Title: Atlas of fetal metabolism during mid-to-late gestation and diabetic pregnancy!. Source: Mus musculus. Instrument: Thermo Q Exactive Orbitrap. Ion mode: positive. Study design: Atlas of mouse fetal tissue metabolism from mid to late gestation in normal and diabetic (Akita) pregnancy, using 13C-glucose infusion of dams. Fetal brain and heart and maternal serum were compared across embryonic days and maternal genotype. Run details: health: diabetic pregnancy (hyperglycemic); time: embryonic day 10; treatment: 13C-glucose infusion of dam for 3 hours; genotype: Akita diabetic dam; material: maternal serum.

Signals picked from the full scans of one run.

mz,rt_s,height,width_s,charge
242.2104,105,3.5e5,17,-
125.0957,105,3.3e5,34,-
168.1377,105,2.8e5,31,-
301.2010,105,2.7e5,36,-
70.3158,105,1.9e5,17,-
262.1639,107,3.4e5,20,-
248.1635,107,3.1e5,14,-
502.2912,107,3.1e5,17,-
123.0801,107,3.0e5,25,-
348.2922,107,2.9e5,25,-
292.2388,107,2.7e5,20,-
300.1791,107,2.7e5,17,-
324.2002,110,3.4e5,11,-
215.1270,110,3.3e5,17,-
266.1587,110,3.2e5,14,-
169.0854,110,3.2e5,17,-
246.1691,110,3.1e5,20,-
340.0834,110,2.8e5,11,-
278.1588,110,2.6e5,20,-
169.1217,110,2.5e5,20,-
213.1478,110,2.1e5,20,-
157.0854,110,1.8e5,17,-
468.3070,113,3.5e5,11,-
244.1902,113,3.4e5,20,-
181.1216,113,3.3e5,17,-
264.2080,113,3.1e5,11,-
433.1480,113,2.7e5,17,-
453.4033,113,2.6e5,14,-
372.3092,113,2.4e5,11,-
226.1793,113,2.0e5,20,-
195.1374,113,1.7e5,20,-
115.0752,116,3.3e5,20,-
292.2106,116,3.0e5,20,-
117.0909,116,3.0e5,17,-
441.3304,119,3.1e5,17,-
274.1640,119,3.0e5,20,-
230.1743,119,2.4e5,20,-
111.1167,119,2.2e5,11,-
290.1950,119,2.2e5,9,-
143.1062,122,3.3e5,29,-
167.1060,122,3.2e5,20,-
218.1379,122,3.1e5,17,-
226.1429,122,3.1e5,20,-
230.1390,122,2.3e5,143,-
232.1535,122,2.3e5,14,-
204.1223,122,2.0e5,26,-
280.2002,122,2.0e5,20,-
140.1065,122,2.0e5,11,-
220.1535,122,1.5e5,20,-
282.2151,124,3.5e5,20,-
282.3453,124,2.8e5,12,-
217.1711,124,2.4e5,23,-
260.1847,124,2.3e5,8,-
124.0867,124,1.9e5,32,-
395.3616,127,3.5e5,14,-
192.0854,127,3.1e5,20,-
342.3099,127,2.9e5,51,-
106.0651,127,2.0e5,14,-
280.1338,127,2.0e5,21,-
585.5307,127,1.4e5,15,-
170.0628,127,1.2e5,17,-
144.1014,130,1.3e5,36,-
146.0595,130,1.2e5,15,-
197.0930,130,1.2e5,33,-
247.0528,130,1.1e5,17,-
146.1170,133,3.3e5,27,-
383.3251,133,3.1e5,30,-
313.3198,133,2.9e5,48,-
162.1119,133,2.7e5,36,-
251.1016,133,2.1e5,46,-
158.0807,133,1.8e5,61,-
217.1540,133,1.5e5,30,-
152.0468,133,1.0e5,107,-
203.1270,133,8.7e4,48,-
226.0830,133,8.3e4,36,-
467.3824,133,7.9e4,24,-
107.0855,133,7.9e4,31,-
432.2360,133,7.1e4,36,-
100.0758,136,2.9e5,30,-
156.1014,136,2.7e5,67,-
469.3982,136,2.0e5,28,-
461.3353,136,1.0e5,24,-
169.0966,136,9.5e4,30,-
152.1065,136,9.3e4,55,-
125.0706,136,8.2e4,24,-
381.3458,136,7.0e4,12,-
590.3581,139,2.5e5,42,-
143.0810,139,8.0e4,27,-
151.1113,139,5.3e4,37,-
245.0369,142,8.8e4,15,-
199.1798,142,8.8e4,442,-
233.1852,142,7.4e4,47,-
340.2945,142,7.0e4,31,-
188.1555,142,5.9e4,49,-
144.9817,142,5.7e4,137,-
188.1959,142,5.5e4,37,-
436.1583,142,5.0e4,44,-
282.2211,145,2.5e5,21,-
192.1268,145,1.4e5,18,-
86.0603,145,1.3e5,40,-
332.3299,145,9.6e4,40,-
214.1541,145,7.2e4,28,-
223.1532,145,6.3e4,33,-
248.1682,145,5.8e4,47,-
203.1382,145,4.3e4,31,-
282.1561,148,3.0e5,24,-
162.0577,148,1.7e5,55,-
218.1743,148,1.4e5,45,-
280.1421,148,1.3e5,24,-
591.3616,148,1.1e5,39,-
79.0216,151,1.6e5,323,-
124.1118,151,7.7e4,46,-
280.2945,151,6.2e4,12,-
257.1486,151,4.9e4,121,-
154.0969,151,4.2e4,28,-
404.3254,154,1.4e5,22,-
127.0499,154,1.2e5,34,-
132.1016,154,1.0e5,40,-
243.0965,154,9.5e4,28,-
175.0473,154,7.1e4,28,-
609.3425,154,6.6e4,15,-
212.0834,154,5.1e4,28,-
282.3218,154,4.0e4,25,-
160.0963,158,2.8e5,111,-
130.0860,158,1.8e5,31,-
154.0493,158,1.7e5,32,-
150.0579,158,1.5e5,34,-
159.1123,158,1.2e5,44,-
124.0966,158,1.0e5,28,-
434.3355,158,7.2e4,25,-
190.0492,158,6.7e4,47,-
124.0521,158,5.6e4,19,-
212.1750,158,4.7e4,66,-
330.1685,158,4.4e4,109,-
265.0785,158,4.3e4,32,-
166.0857,158,2.8e4,15,-
304.2985,161,1.4e5,41,1
136.0389,161,1.0e5,25,-
155.0809,161,6.6e4,34,-
177.0653,161,4.6e4,25,-
220.1359,161,4.6e4,44,-
153.0855,161,4.5e4,25,-
188.1188,161,4.5e4,32,-
153.1156,161,4.5e4,28,-
164.1277,161,4.2e4,32,-
291.1902,164,1.7e5,53,-
244.9966,164,4.8e4,32,-
219.1690,164,4.3e4,35,-
127.0387,164,3.6e4,25,-
157.0966,164,3.2e4,41,-
199.1070,164,2.7e4,35,-
262.0230,167,1.7e5,41,-
176.0371,167,1.1e5,44,-
188.0588,167,5.7e4,47,-
206.0843,167,5.3e4,22,-
153.0149,167,5.2e4,22,-
153.0446,167,4.9e4,28,-
250.0926,167,3.4e4,28,-
169.1217,167,3.0e4,118,-
211.1128,167,2.8e4,16,-
206.0662,167,2.1e4,106,-
308.1691,167,2.1e4,16,-
190.1067,170,3.0e5,157,-
309.3249,170,2.6e5,44,1
233.0911,170,1.7e5,41,1
188.0913,170,1.6e5,53,-
380.0853,170,1.5e5,50,-
146.0807,170,1.5e5,54,-
130.0648,170,9.5e4,38,-
231.1330,170,7.5e4,54,-
188.0996,170,5.5e4,47,-
297.1432,170,5.2e4,57,-
147.0759,170,4.7e4,32,-
225.1088,170,4.1e4,34,-
327.0066,170,3.9e4,102,-
170.0807,170,2.8e4,55,-
224.1848,170,2.5e4,121,-
199.1686,170,2.5e4,103,-
244.1170,170,2.3e4,106,-
159.0760,170,2.2e4,29,-
201.1015,170,1.7e4,16,-
271.0736,173,3.2e5,41,1
144.0651,173,2.3e5,48,-
148.1327,173,2.0e5,38,-
178.0527,173,1.2e5,47,-
116.0705,173,7.4e4,90,-
212.1031,173,4.8e4,32,-
209.0682,173,4.3e4,45,-
146.9798,173,2.8e4,103,-
142.0859,176,1.5e5,51,-
139.0498,176,7.3e4,32,-
160.1075,176,3.5e4,26,-
211.1434,176,3.1e4,45,-
165.0654,180,7.4e4,29,-
109.0318,180,5.8e4,29,-
214.0466,180,2.0e4,29,-
209.1012,180,1.9e4,22,-
226.1275,180,1.7e4,32,-
295.3096,180,1.7e4,26,-
186.1063,180,1.5e4,96,-
318.1532,180,1.5e4,35,-
286.1022,183,1.2e5,39,-
462.1497,183,5.9e4,29,1
118.1225,183,4.8e4,35,-
174.0755,183,3.6e4,100,-
245.1486,183,3.4e4,106,-
85.0651,183,3.0e4,29,-
208.0633,183,2.5e4,74,-
378.0697,183,2.2e4,42,-
230.0842,183,2.0e4,22,-
354.2833,183,2.0e4,100,-
149.1362,183,1.9e4,16,-
137.0454,183,1.9e4,35,-
222.0791,183,1.9e4,42,-
122.0269,183,1.8e4,58,-
182.0922,183,1.7e4,29,-
136.0423,183,1.6e4,26,-
168.0650,186,3.0e5,29,-
281.2940,186,2.0e5,45,-
113.0345,186,1.2e5,35,1
168.1014,186,7.1e4,39,-
229.0810,186,6.9e4,29,-
240.1010,186,6.0e4,39,-
192.0648,186,5.2e4,39,-
150.0545,186,5.0e4,32,-
154.0609,186,4.3e4,54,-
240.9993,186,3.7e4,35,-
251.0627,186,3.7e4,29,-
117.0545,186,3.7e4,32,-
273.0446,186,2.6e4,26,-
102.0551,186,2.5e4,39,-
113.0709,186,2.2e4,49,-
215.1386,186,2.0e4,77,-
172.0421,186,2.0e4,39,-
189.1228,186,1.6e4,52,-
99.0442,186,1.5e4,19,-
104.0425,186,1.3e4,74,-
283.1025,189,5.8e4,39,-
151.0610,189,5.0e4,42,-
221.0145,189,3.8e4,42,-
276.1796,189,3.5e4,65,-
377.1439,189,2.3e4,42,-
219.0176,192,1.2e5,42,-
169.0602,192,9.6e4,49,-
212.1776,192,5.6e4,38,-
128.0703,192,3.4e4,61,-
237.1224,192,2.9e4,36,-
434.0368,192,2.7e4,96,-
236.0440,192,2.6e4,35,-
224.0909,195,2.1e5,45,1
223.1068,195,1.3e5,39,-
309.1431,195,6.1e4,39,-
228.0620,195,4.1e4,35,-
134.0808,195,3.6e4,42,-
244.0361,195,2.9e4,29,-
160.0751,195,2.6e4,36,-
223.0955,195,1.9e4,80,-
246.0728,195,1.8e4,32,-
251.1378,195,1.6e4,22,-
118.0684,195,1.2e4,45,-
150.1120,199,5.9e4,49,-
212.0637,199,4.8e4,10,-
212.1146,202,1.9e4,26,-
258.0727,202,1.7e4,36,-
327.1536,202,1.6e4,29,-
217.1175,205,1.8e5,55,1
224.1101,205,1.7e4,29,-
318.9374,205,1.5e4,33,-
242.0989,208,1.7e5,45,1
268.1029,208,9.5e4,39,-
176.0912,208,5.5e4,105,-
145.0967,208,4.2e4,65,-
217.0813,208,3.7e4,74,-
261.0277,208,3.5e4,52,-
228.2676,208,3.5e4,52,-
136.0753,208,2.5e4,58,-
197.1279,208,2.2e4,42,-
187.1072,208,2.2e4,65,-
253.0242,208,2.0e4,13,-
253.2629,208,1.9e4,36,-
220.0812,208,1.8e4,26,-
262.1922,208,1.6e4,33,-
394.0441,208,1.3e4,20,-
226.1065,208,1.2e4,32,-
76.0397,208,1.1e4,39,-
257.9796,211,7.0e4,23,-
151.0861,211,5.1e4,26,-
248.0690,211,4.6e4,23,-
156.0414,211,4.4e4,20,-
234.1498,211,4.1e4,45,-
323.1798,211,3.2e4,39,-
257.1121,211,2.7e4,39,-
273.9534,211,2.2e4,16,-
197.0681,211,1.8e4,13,-
313.9819,211,1.6e4,36,-
469.0667,211,1.5e4,16,-
339.0608,211,1.5e4,13,-
88.0218,211,1.3e4,23,-
324.0899,211,1.3e4,23,-
258.1074,215,1.2e5,39,1
245.0260,215,2.4e4,26,-
391.9589,215,2.3e4,55,-
231.0427,215,2.2e4,23,-
195.0733,215,2.1e4,52,-
220.1527,215,2.0e4,36,-
220.1063,215,1.5e4,26,-
280.1613,215,1.4e4,77,-
200.1638,218,9.5e4,32,-
124.0391,218,8.7e4,39,-
384.1781,218,4.9e4,42,-
342.2007,218,3.3e4,115,-
245.0948,218,2.1e4,36,-
240.0705,218,2.0e4,26,-
177.1115,218,1.9e4,84,-
232.1170,218,1.9e4,45,-
472.1088,218,1.6e4,45,-
246.1136,218,1.3e4,33,-
153.1269,218,1.2e4,26,-
252.1342,222,2.1e5,36,-
114.0542,222,1.3e5,29,-
242.1125,222,7.6e4,45,-
213.0516,222,5.3e4,36,-
126.0659,222,4.5e4,42,-
183.0760,222,1.9e4,58,-
431.0952,222,1.5e4,26,-
258.1519,222,1.4e4,16,-
135.0752,222,1.2e4,20,-
251.1309,225,3.1e5,36,-
256.1645,225,8.8e4,136,-
171.0757,225,7.6e4,48,-
255.1440,225,6.9e4,42,-
139.0419,225,4.5e4,33,-
90.0552,225,4.3e4,51,-
136.0614,225,3.2e4,39,-
162.0543,225,3.0e4,42,-
271.0915,225,2.8e4,33,-
182.1017,225,2.6e4,39,-
333.1543,225,2.3e4,45,-
151.0418,225,1.9e4,33,-
293.2573,225,1.9e4,36,-
277.1980,225,1.3e4,55,-
134.0718,225,1.3e4,19,-
176.0700,228,2.1e5,29,1
253.1374,228,1.7e5,39,-
210.1329,228,1.3e5,36,-
212.1296,228,1.1e5,45,-
400.2425,228,8.5e4,136,-
179.0906,228,2.6e4,45,-
158.1099,228,2.6e4,16,-
332.1510,228,2.3e4,42,-
467.2344,228,1.8e4,19,-
415.2096,228,1.6e4,80,-
352.1961,228,1.4e4,13,-
282.3302,228,1.4e4,26,-
194.1015,228,1.4e4,26,-
279.1004,228,1.2e4,23,-
122.0599,228,1.2e4,45,-
182.0475,228,1.2e4,19,-
328.1375,231,2.9e5,48,-
114.0791,231,1.0e5,28,-
146.1171,231,7.5e4,51,-
136.0477,231,6.2e4,35,-
168.0317,231,4.4e4,32,-
186.0753,231,3.6e4,39,-
114.0493,231,2.5e4,32,-
461.2141,231,2.2e4,29,-
156.0649,231,1.9e4,48,-
142.0688,231,1.7e4,28,-
166.0725,235,2.8e5,29,-
325.1524,235,1.2e5,32,1
227.1240,235,9.0e4,22,-
331.1479,235,5.9e4,51,-
158.1387,235,4.6e4,38,-
115.0864,235,3.2e4,19,-
165.1130,235,2.6e4,115,-
395.3361,235,2.3e4,29,-
385.1950,235,2.2e4,32,-
218.1013,235,1.8e4,22,-
165.0753,235,1.8e4,19,-
171.0623,235,1.7e4,25,-
231.1154,235,1.4e4,58,-
131.0700,235,1.3e4,23,-
191.0769,235,1.3e4,32,-
192.0682,238,2.7e5,25,1
149.0803,238,1.3e5,35,-
115.0631,238,9.8e4,32,-
114.0806,238,9.3e4,19,-
300.1193,238,8.8e4,48,-
114.0703,238,5.7e4,28,-
158.0956,238,5.0e4,26,-
356.1394,238,4.6e4,51,-
114.0694,238,4.5e4,32,-
214.0500,238,3.7e4,19,-
158.1238,238,3.7e4,32,-
113.0597,238,3.6e4,38,-
158.1105,238,3.0e4,32,-
544.1724,238,1.9e4,13,-
180.1013,238,1.9e4,80,-
158.1224,238,1.9e4,45,-
355.0918,238,1.7e4,16,-
